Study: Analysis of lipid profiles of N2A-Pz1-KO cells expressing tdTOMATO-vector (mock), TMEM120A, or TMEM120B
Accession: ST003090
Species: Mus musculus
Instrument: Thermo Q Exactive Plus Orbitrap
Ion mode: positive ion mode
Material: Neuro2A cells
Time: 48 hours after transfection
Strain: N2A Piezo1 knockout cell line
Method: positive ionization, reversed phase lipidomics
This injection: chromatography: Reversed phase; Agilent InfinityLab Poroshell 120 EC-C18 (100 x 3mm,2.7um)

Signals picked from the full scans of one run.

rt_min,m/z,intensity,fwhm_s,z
13.49,673.5421,3.8e5,5,-
13.49,551.5029,3.7e5,5,-
13.49,1447.1676,3.4e5,5,-
13.49,1439.1233,3.3e5,4,-
13.49,782.0597,3.3e5,8,-
13.49,677.5109,3.0e5,12,-
13.49,816.6215,3.0e5,10,-
13.50,1505.1328,1.7e6,7,-
13.50,775.3111,1.5e6,10,-
13.50,368.3882,1.1e6,9,-
13.50,800.5790,9.8e5,12,1
13.50,1594.1612,9.2e5,13,-
13.50,337.3071,7.6e5,6,-
13.50,911.6401,7.5e5,8,-
13.50,803.3508,7.3e5,9,-
13.50,632.5090,6.7e5,9,-
13.50,284.3024,6.0e5,10,-
13.50,846.6206,5.5e5,7,-
13.50,696.5190,5.1e5,8,-
13.50,687.5580,4.9e5,8,-
13.50,693.5291,3.4e5,4,-
13.52,730.5742,1.1e6,11,-
13.52,695.5673,9.5e5,11,-
13.52,1410.1248,7.5e5,7,1
13.52,1498.0813,6.0e5,10,-
13.52,1283.8186,4.3e5,6,-
13.52,763.6030,3.3e5,14,-
13.52,600.5346,3.2e5,5,-
13.52,251.1848,2.9e5,6,-
13.52,461.3662,2.8e5,6,-
13.52,1619.1709,2.4e5,6,-
13.53,749.5775,1.2e6,9,-
13.53,633.5813,1.0e6,10,1
13.53,1537.1880,9.6e5,9,1
13.53,1530.1441,8.6e5,8,1
13.53,804.6098,5.4e5,9,1
13.53,626.4409,5.3e5,6,-
13.53,1593.1577,4.8e5,17,-
13.53,812.5199,4.2e5,8,-
13.53,859.6037,3.5e5,5,-
13.53,424.4505,3.0e5,5,-
13.54,711.5659,1.7e6,11,-
13.54,724.5267,1.7e6,10,-
13.54,787.5930,1.7e6,12,-
13.54,249.2572,1.5e6,9,-
13.54,1471.1785,1.2e6,7,1
13.54,806.6257,1.1e6,10,-
13.54,682.2892,1.1e6,9,-
13.54,845.6447,7.6e5,8,-
13.54,869.6452,6.9e5,6,-
13.54,703.5267,5.6e5,18,-
13.54,864.6222,5.0e5,16,-
13.54,725.5089,4.0e5,9,-
13.54,764.3152,3.8e5,9,-
13.54,842.5543,3.5e5,7,-
13.54,819.6941,2.9e5,5,-
13.54,290.0810,2.8e5,6,-
13.56,309.3146,1.7e6,8,1
13.56,582.4722,7.8e5,7,1
13.56,1464.1361,6.1e5,9,1
13.56,768.2668,5.0e5,4,-
13.56,1474.0804,4.5e5,11,1
13.56,780.5895,3.3e5,9,-
13.56,594.9434,3.2e5,20,-
13.56,1284.8211,2.8e5,9,-
13.57,497.5035,1.4e6,6,1
13.57,1426.1178,1.2e6,7,1
13.57,1480.1248,1.2e6,5,1
13.57,788.5188,1.0e6,10,1
13.57,1592.1557,6.9e5,14,-
13.57,826.5945,6.5e5,12,1
13.57,1524.0957,5.1e5,14,1
13.57,363.3227,4.5e5,5,-
13.57,821.6720,4.3e5,7,-
13.57,1556.1607,3.5e5,6,-
13.58,1502.1495,1.9e6,8,1
13.58,892.3203,1.8e6,7,1
13.58,1436.1404,1.7e6,7,1
13.58,1526.1499,9.6e5,9,-
13.58,735.5376,9.0e5,4,-
13.58,844.6416,9.0e5,11,-
13.58,725.5304,6.1e5,9,-
13.58,858.6007,5.2e5,10,-
13.58,269.2834,4.7e5,11,-
13.58,1490.1528,4.6e5,6,1
13.58,1578.2035,4.0e5,3,1
13.58,486.4513,2.9e5,10,-
13.58,868.6045,2.9e5,4,-
13.60,1528.1882,1.7e6,4,-
13.60,796.5824,1.2e6,15,-
13.60,712.5690,8.9e5,10,-
13.60,1462.1557,7.1e5,6,-
13.60,1485.9498,6.1e5,13,1
13.60,735.5280,3.6e5,3,-
13.61,734.5994,1.1e6,19,-
13.61,382.4036,5.0e5,10,-
13.61,650.5115,5.0e5,8,-
13.61,250.2606,4.0e5,8,-
13.61,236.1125,3.7e5,7,-
13.62,1468.9232,1.6e6,9,1
13.62,1507.1448,1.4e6,7,-
13.62,1500.0960,7.9e5,11,1
13.64,770.5947,1.9e6,7,-
13.64,1513.1924,1.8e6,7,1
13.64,759.0702,1.5e6,6,-
13.64,936.6524,7.8e5,11,1
13.64,1598.1843,6.3e5,4,-
13.64,1552.1701,5.5e5,5,-
13.64,1476.0969,4.7e5,12,1
13.64,1463.1578,4.6e5,8,-
13.65,1532.1581,1.5e6,6,1
13.65,633.4262,9.4e5,3,-
13.65,795.5562,7.7e5,17,-
13.65,1491.1818,5.9e5,6,1
13.65,1539.2107,3.6e5,4,-
13.65,565.5550,2.9e5,7,-
13.65,1491.9080,2.9e5,4,-
13.65,1551.1140,2.8e5,5,-
13.66,1528.1670,1.7e6,6,1
13.66,1265.8445,1.6e6,8,1
13.66,692.5229,1.2e6,10,1
13.66,1508.1523,7.7e5,13,1
13.66,728.6028,7.0e5,10,-
13.66,822.6002,6.3e5,12,-
13.68,752.5795,1.3e6,11,-
13.68,761.5406,1.2e6,14,-
13.68,1151.3635,1.1e6,5,2
13.68,819.6081,7.3e5,13,-
13.68,1138.3551,3.8e5,5,2
13.68,751.0732,3.2e5,7,-
13.69,1580.2206,1.8e6,10,1
13.69,761.6160,1.8e6,5,-
13.69,799.6032,1.1e6,15,-
13.69,861.6681,1.1e6,17,1
13.69,560.5008,9.6e5,12,-
13.69,1502.1109,9.2e5,12,-
13.69,759.9140,5.5e5,14,-
13.69,1578.1685,3.7e5,7,1
13.69,821.6732,3.7e5,7,-
13.71,761.2477,7.2e5,11,-
13.72,254.2837,7.0e5,5,-
13.72,664.5269,4.3e5,9,-
13.73,818.6055,1.4e6,11,-
13.73,835.6876,1.1e6,6,1
13.73,778.5939,1.0e6,14,-
13.73,760.5177,8.5e5,8,-
13.73,639.6394,7.3e5,10,-
13.73,773.0793,6.3e5,9,-
13.73,625.6235,5.8e5,14,-
13.73,760.8677,4.3e5,7,-
13.74,760.2550,1.9e6,14,1
13.74,785.0835,1.8e6,9,-
13.74,1486.1195,9.5e5,8,1
13.74,1164.8728,8.4e5,7,-
13.74,1165.3749,4.4e5,10,-
13.76,745.6209,1.0e6,4,1
13.76,806.3610,9.6e5,15,-
13.76,1606.2335,9.3e5,10,1
13.76,1503.1167,8.6e5,4,-
13.76,798.5400,7.5e5,12,-
13.76,1595.1719,7.4e5,27,-
13.76,799.2602,6.6e5,15,-
13.76,522.5148,5.5e5,6,-
13.76,759.9253,5.1e5,6,-
13.77,873.7042,1.7e6,13,-
13.77,779.5986,5.8e5,5,-
13.77,228.2317,3.5e5,23,-
13.79,1550.1883,1.9e6,8,-
13.79,462.3420,1.2e6,12,-
13.79,1196.8236,1.1e6,9,-
13.79,1513.1387,8.6e5,13,-
13.79,495.4400,7.3e5,7,-
13.79,819.6586,4.8e5,8,-
13.79,1462.1179,3.8e5,9,-
13.79,239.1273,3.5e5,8,-
13.80,304.2476,2.8e5,8,-
13.81,1596.1902,1.6e6,10,1
13.81,564.5346,1.1e6,13,-
13.81,824.6268,6.5e5,15,-
13.81,786.5365,6.5e5,8,-
13.81,1493.1753,5.2e5,14,-
13.83,556.4932,1.8e6,13,-
13.83,1531.1441,1.8e6,8,-
13.83,1512.1348,1.1e6,12,-
13.83,613.1814,6.0e5,9,-
13.83,777.5619,5.8e5,9,-
13.83,1518.1851,4.6e5,4,-
13.83,818.3418,4.5e5,10,-
13.83,765.6331,3.3e5,6,-
13.83,603.5135,3.1e5,7,-
13.84,703.5454,1.6e6,10,-
13.84,1552.1298,1.5e6,5,1
13.84,448.3263,1.1e6,20,-
13.84,874.7073,1.1e6,10,-
13.84,1535.1779,7.5e5,11,1
13.84,786.3158,7.4e5,12,-
13.84,889.7265,5.6e5,12,-
13.85,1579.1486,1.3e6,8,-
13.85,1560.1928,1.2e6,6,1
13.85,808.6420,9.3e5,12,-
